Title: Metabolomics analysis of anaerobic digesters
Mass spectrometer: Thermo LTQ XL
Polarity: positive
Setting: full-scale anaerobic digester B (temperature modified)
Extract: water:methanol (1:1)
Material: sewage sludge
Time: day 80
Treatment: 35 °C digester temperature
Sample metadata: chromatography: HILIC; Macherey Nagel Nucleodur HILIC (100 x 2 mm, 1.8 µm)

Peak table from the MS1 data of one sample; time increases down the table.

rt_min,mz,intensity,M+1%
19.59,414.953,8.2e3,-
19.60,118.086,1.9e4,-
19.60,316.001,7.9e3,-
19.62,140.001,2.6e5,-
19.63,287.116,1.4e5,-
19.63,117.113,1.3e4,-
19.63,114.892,8.7e3,-
19.65,158.996,5.9e4,-
19.65,449.216,8.6e3,-
19.66,114.091,1.2e4,-
19.66,267.172,9.5e3,-
19.68,164.106,8.1e4,-
19.68,286.106,1.9e4,-
19.68,268.103,1.6e4,-
19.68,286.122,1.4e4,-
19.68,289.112,9.7e3,-
19.69,146.094,1.8e4,-
19.69,104.992,1.5e4,-
19.69,523.302,1.2e4,-
19.69,261.130,9.9e3,-
19.69,398.001,9.7e3,-
19.69,274.274,9.2e3,-
19.69,225.002,8.6e3,-
19.69,546.398,7.7e3,-
19.69,139.991,7.7e3,-
19.69,183.976,7.5e3,-
19.71,192.141,6.0e4,-
19.75,217.049,8.1e3,-
19.77,358.367,8.9e3,-
19.78,158.996,6.5e4,-
19.78,146.093,1.8e4,-
19.78,100.112,9.2e3,-
19.80,326.067,1.9e4,-
19.81,181.028,2.5e5,-
19.81,164.140,1.2e4,-
19.83,81.987,2.4e4,-
19.83,325.073,2.2e4,-
19.83,207.992,8.4e3,-
19.84,164.106,6.9e4,-
19.84,120.966,3.0e4,-
19.84,294.929,8.1e3,-
19.84,158.984,7.5e3,-
19.86,164.103,2.6e4,-
19.86,286.120,1.9e4,-
19.86,286.106,1.9e4,-
19.90,164.125,9.0e3,-
19.92,118.086,1.6e4,-
19.92,114.893,9.5e3,-
19.93,458.347,2.4e4,-
19.93,146.094,1.5e4,-
19.93,104.992,1.3e4,-
19.93,180.995,9.0e3,-
19.93,193.143,8.1e3,-
19.95,288.117,1.4e4,-
19.95,164.122,1.2e4,-
19.95,212.086,9.9e3,-
19.95,289.112,7.6e3,-
19.96,256.938,7.6e3,-
19.98,243.287,1.1e4,-
19.99,81.988,3.8e4,-
20.01,286.099,8.5e3,-
20.01,117.113,8.1e3,-
20.02,164.107,9.1e4,-
20.02,98.975,1.0e4,-
20.02,200.019,9.5e3,-
20.02,309.097,8.4e3,-
20.02,60.057,8.1e3,-
20.04,286.120,2.6e4,-
20.04,81.044,8.0e3,-
20.04,411.322,7.4e3,-
20.05,74.096,1.5e5,-
20.05,286.106,2.0e4,-
20.05,182.031,1.2e4,-
20.05,158.985,7.4e3,-
20.05,139.990,7.3e3,-
20.07,166.116,1.1e4,-
20.07,83.060,7.9e3,-
20.07,184.045,7.2e3,-
20.08,158.996,5.6e4,-
20.10,112.895,1.6e4,-
20.10,278.955,8.1e3,-
20.10,227.001,7.7e3,-
20.11,302.305,1.5e4,-
20.11,138.938,1.0e4,-
20.13,140.001,2.1e5,-
20.13,268.096,2.2e4,-
20.14,165.109,2.9e5,-
20.14,166.106,1.9e5,8
20.16,120.966,2.3e4,-
20.17,326.067,1.6e4,-
20.17,87.091,8.5e3,-
20.19,458.350,8.1e3,-
20.20,201.026,3.2e4,-
20.20,112.895,1.6e4,-
20.20,60.043,1.0e4,-
20.22,164.122,1.1e4,-
20.22,131.162,1.1e4,-
20.22,420.280,7.9e3,-
20.23,268.097,1.8e4,-
20.23,98.975,1.0e4,-
20.25,180.950,8.1e3,-
20.28,325.073,2.1e4,-
20.28,286.121,2.0e4,-
20.28,309.098,8.5e3,-
20.28,163.132,7.6e3,-
20.29,146.093,2.1e4,-
20.29,114.091,1.7e4,-
20.29,218.996,1.4e4,-
20.29,164.096,1.4e4,-
20.29,289.113,9.8e3,-
20.29,130.058,8.9e3,-
20.31,109.076,1.1e4,-
20.31,66.149,9.5e3,-
20.31,141.005,8.3e3,-
20.32,155.154,1.0e4,-
20.34,158.996,5.2e4,-
20.34,288.117,1.1e4,-
20.34,225.002,8.9e3,-
20.35,286.126,9.3e3,-
20.35,267.171,8.4e3,-
20.37,140.001,1.9e5,-
20.38,207.159,9.3e3,-
20.38,309.098,9.1e3,-
20.41,164.093,7.7e3,-
20.41,81.044,7.6e3,-
20.43,165.109,3.0e5,-
20.43,358.367,8.4e3,-
20.43,80.993,8.1e3,-
20.44,158.984,8.1e3,-
20.44,164.139,7.4e3,-
20.46,146.094,2.6e4,-
20.46,151.096,8.6e3,-
20.47,182.947,8.4e3,-
20.49,98.975,9.6e3,-
20.50,104.992,1.3e4,-
20.52,118.086,2.3e4,-
20.52,288.117,1.4e4,-
20.52,112.896,9.5e3,-
20.53,165.109,3.2e5,-
20.53,105.042,1.1e4,-
20.55,117.113,7.5e3,-
20.59,140.001,1.9e5,-
20.59,330.336,7.8e3,-
20.61,151.096,9.2e3,-
20.61,406.202,8.6e3,-
20.61,286.129,8.3e3,-
20.61,420.280,7.2e3,-
20.62,286.106,2.0e4,-
20.65,449.216,8.3e3,-
20.65,56.049,7.2e3,-
20.67,164.140,1.7e4,-
20.67,325.069,1.5e4,-
20.67,138.938,9.2e3,-
20.68,181.978,8.1e3,-
20.68,124.087,7.7e3,-
20.70,286.120,2.2e4,-
20.71,338.967,7.8e3,-
20.73,286.107,2.2e4,-
20.73,83.060,1.0e4,-
20.73,109.076,9.6e3,-
20.73,286.100,7.6e3,-
20.74,192.141,5.3e4,-
20.74,60.057,1.4e4,-
20.74,105.042,1.3e4,-
20.74,398.002,1.2e4,-
20.74,406.203,7.4e3,-
20.76,306.263,8.7e3,-
20.77,326.067,2.0e4,-
20.79,118.086,2.4e4,-
20.82,146.094,2.1e4,-
20.83,267.172,1.1e4,-
20.83,79.991,7.9e3,-
20.85,288.117,2.1e4,-
20.85,150.094,1.3e4,-
20.85,114.893,9.5e3,-
20.85,370.331,7.4e3,-
20.86,204.015,8.5e3,-
20.88,289.113,8.6e3,-
20.89,64.015,3.5e5,-
20.89,240.999,8.7e3,-
20.89,330.337,7.9e3,-
20.92,112.896,1.3e4,-
20.94,96.921,1.3e4,-
20.94,81.044,1.2e4,-
20.94,382.028,8.7e3,-
20.94,104.107,8.0e3,-
20.94,98.975,7.5e3,-
20.95,286.127,1.0e4,-
20.97,164.080,7.4e3,-
20.98,164.106,5.7e4,-
20.98,268.097,2.4e4,-
21.00,164.100,2.0e4,-
21.01,124.086,1.1e4,-
21.01,449.216,8.2e3,-
21.03,268.103,1.6e4,-
21.03,60.044,1.1e4,-
21.03,391.285,7.6e3,-
21.04,167.110,1.2e4,-
21.04,274.274,9.9e3,-
21.06,112.895,1.9e4,-
21.06,278.955,9.6e3,-
21.07,64.015,3.4e5,-
21.07,165.115,1.4e4,-
21.07,243.287,7.8e3,-
21.09,286.121,2.2e4,-
21.10,164.106,6.4e4,-
21.10,114.091,1.2e4,-
21.12,164.171,1.8e4,-
21.12,120.966,1.1e4,-
21.13,325.073,2.0e4,-
21.13,326.067,1.5e4,-
21.15,166.106,1.9e5,-
21.15,105.042,9.3e3,-
21.15,370.331,7.7e3,-
21.16,165.109,3.1e5,-
21.16,302.305,1.2e4,-
21.16,398.002,1.0e4,-
21.19,164.093,8.2e3,-
21.19,609.176,7.9e3,-
21.21,286.106,1.5e4,-
21.21,164.100,1.4e4,-
21.22,98.975,9.8e3,-
21.24,219.017,2.6e4,-
21.24,151.096,9.9e3,-
21.24,256.973,7.4e3,-
21.25,164.140,1.0e4,-
21.25,286.097,8.1e3,-
21.28,74.096,1.0e5,-
21.28,59.059,1.7e4,-
21.28,155.154,8.4e3,-
21.31,192.141,5.7e4,-
21.31,178.125,2.7e4,-
21.31,218.996,1.1e4,-
21.31,104.107,8.8e3,-
21.31,158.985,7.8e3,-
21.33,165.109,3.3e5,-
21.33,164.140,1.8e4,-
21.34,170.128,2.0e4,-
21.34,330.337,1.0e4,-
21.36,286.121,2.0e4,-
21.39,164.115,3.6e4,-
21.39,288.117,1.1e4,-
21.39,286.128,1.1e4,-
21.39,199.180,9.2e3,-
21.39,267.172,8.1e3,-
21.40,164.107,8.7e4,-
21.40,114.091,1.3e4,-
21.40,305.087,8.7e3,-
21.42,166.114,2.2e4,-
21.42,268.097,2.1e4,28
21.42,164.140,1.9e4,-
21.42,286.106,1.7e4,-
21.43,118.086,3.0e4,-
21.46,74.096,1.1e5,-
21.46,164.079,2.1e4,-
21.46,104.992,1.2e4,-
21.46,204.016,8.6e3,-
21.48,326.066,1.3e4,-
21.49,309.097,8.7e3,-
21.49,164.126,8.2e3,-
21.51,120.966,1.7e4,-
21.51,112.896,1.2e4,-
21.52,164.124,1.1e4,-
21.52,153.090,7.8e3,-
21.54,164.171,1.7e4,-
21.54,195.122,7.9e3,-
21.55,286.101,9.9e3,-
21.55,218.996,9.9e3,-
21.55,420.279,7.9e3,-
21.57,286.121,2.1e4,-
21.57,286.106,2.0e4,-
21.57,199.180,1.1e4,-
21.57,164.123,1.1e4,-
21.58,325.073,2.1e4,-
21.58,455.347,1.6e4,-
21.58,124.086,1.1e4,-
21.60,64.015,3.6e5,-
21.60,370.331,8.2e3,-
21.60,98.975,8.2e3,-
21.64,286.120,2.2e4,-
21.66,64.015,3.1e5,-
21.66,166.112,1.8e4,-
21.66,165.115,1.4e4,-
21.67,164.130,8.1e3,-
21.69,81.987,2.6e4,-
21.69,288.117,1.4e4,-
21.69,104.992,1.1e4,-
21.69,155.154,7.7e3,-
21.70,83.060,8.1e3,-
21.70,164.125,7.8e3,-
21.72,112.895,1.8e4,-
21.73,260.044,8.4e3,-
21.75,59.059,1.7e4,-
21.76,164.106,8.4e4,-
21.76,164.106,6.9e4,-
21.76,164.098,2.1e4,-
21.76,286.107,1.7e4,-
21.76,217.104,7.7e3,-
21.78,146.093,2.5e4,-
21.79,166.106,2.2e5,-
21.79,502.373,1.4e4,-
21.79,117.113,1.2e4,-
21.79,151.096,8.7e3,-
21.79,449.217,8.2e3,-
21.81,59.061,1.2e4,-
21.81,289.113,9.6e3,-
21.82,120.966,1.8e4,-
21.82,463.302,1.1e4,-
21.82,164.122,9.9e3,-
21.85,242.088,1.7e4,-
21.85,56.049,9.2e3,-
21.85,61.047,8.4e3,-
21.87,309.098,8.8e3,-
21.87,609.176,7.7e3,-
21.88,164.171,2.0e4,-
21.88,242.087,1.8e4,-
21.88,112.896,1.7e4,-
21.88,263.178,7.4e3,-
21.93,164.106,9.2e4,-
21.93,83.060,9.9e3,-
21.96,288.117,1.6e4,-
21.96,372.347,1.1e4,-
21.97,64.015,3.2e5,-
21.97,146.094,1.7e4,-
21.99,105.042,1.3e4,-
22.00,219.017,2.0e4,-
22.00,164.049,1.8e4,-
22.00,114.091,1.7e4,-
22.00,204.141,1.7e4,-
22.00,212.086,1.4e4,-
22.00,164.079,1.4e4,-
22.00,411.321,9.3e3,-
22.02,167.110,1.3e4,-
22.02,370.331,1.1e4,-
22.02,391.284,1.1e4,-
22.02,81.044,9.6e3,-
22.02,222.005,9.1e3,-
22.02,222.152,8.1e3,-
22.05,193.143,8.0e3,-
22.06,123.091,3.5e5,-
22.08,268.097,2.5e4,-
22.08,182.031,1.0e4,-
22.09,330.336,8.7e3,-
22.09,399.999,7.3e3,-
22.11,286.120,2.0e4,-
22.11,224.128,7.5e3,-
22.14,60.044,3.6e5,-
22.15,358.368,1.2e4,-
22.15,155.154,9.3e3,-
22.15,164.092,8.6e3,-
22.17,325.072,1.7e4,-
22.17,288.117,1.3e4,-
22.20,164.140,1.8e4,-
22.20,120.966,1.7e4,-
22.20,124.095,1.1e4,-
22.23,81.987,3.1e4,-
22.26,104.992,1.0e4,-
22.26,609.175,1.0e4,-
22.26,139.991,9.2e3,-
22.29,247.209,7.3e3,-
22.31,181.028,1.3e5,-
22.31,289.113,1.0e4,-
22.34,458.347,1.9e4,-
22.34,219.017,1.6e4,-
22.34,288.119,1.1e4,-
22.34,372.347,9.3e3,-
22.35,64.015,3.2e5,-
22.35,77.004,8.1e3,-
22.37,81.988,2.1e4,-
22.37,112.895,1.9e4,-
22.37,289.113,9.4e3,-
22.38,164.080,1.5e4,-
22.38,164.140,1.3e4,-
22.38,96.921,8.0e3,-
22.41,166.106,2.3e5,-
22.41,398.002,1.1e4,-
22.43,101.071,7.2e4,-
22.43,117.113,1.1e4,-
22.43,77.071,8.7e3,-
22.44,406.202,1.0e4,-
22.47,64.015,2.6e5,-
22.47,164.171,1.7e4,-
22.49,286.120,2.8e4,-
22.49,286.105,1.8e4,-
22.49,164.091,8.8e3,-
22.49,164.092,7.5e3,-
22.53,325.072,1.5e4,-
22.53,150.094,1.5e4,-
22.53,120.966,1.2e4,-
22.53,183.047,1.1e4,-
22.55,83.060,8.5e3,-
22.56,105.042,1.1e4,-
22.56,96.921,1.0e4,-
22.56,164.086,7.9e3,-
22.59,166.116,9.5e3,-
22.61,64.015,3.1e5,-
22.61,378.321,1.0e4,-
22.61,247.209,9.5e3,-
22.61,131.162,8.2e3,-
22.62,123.091,3.4e5,-
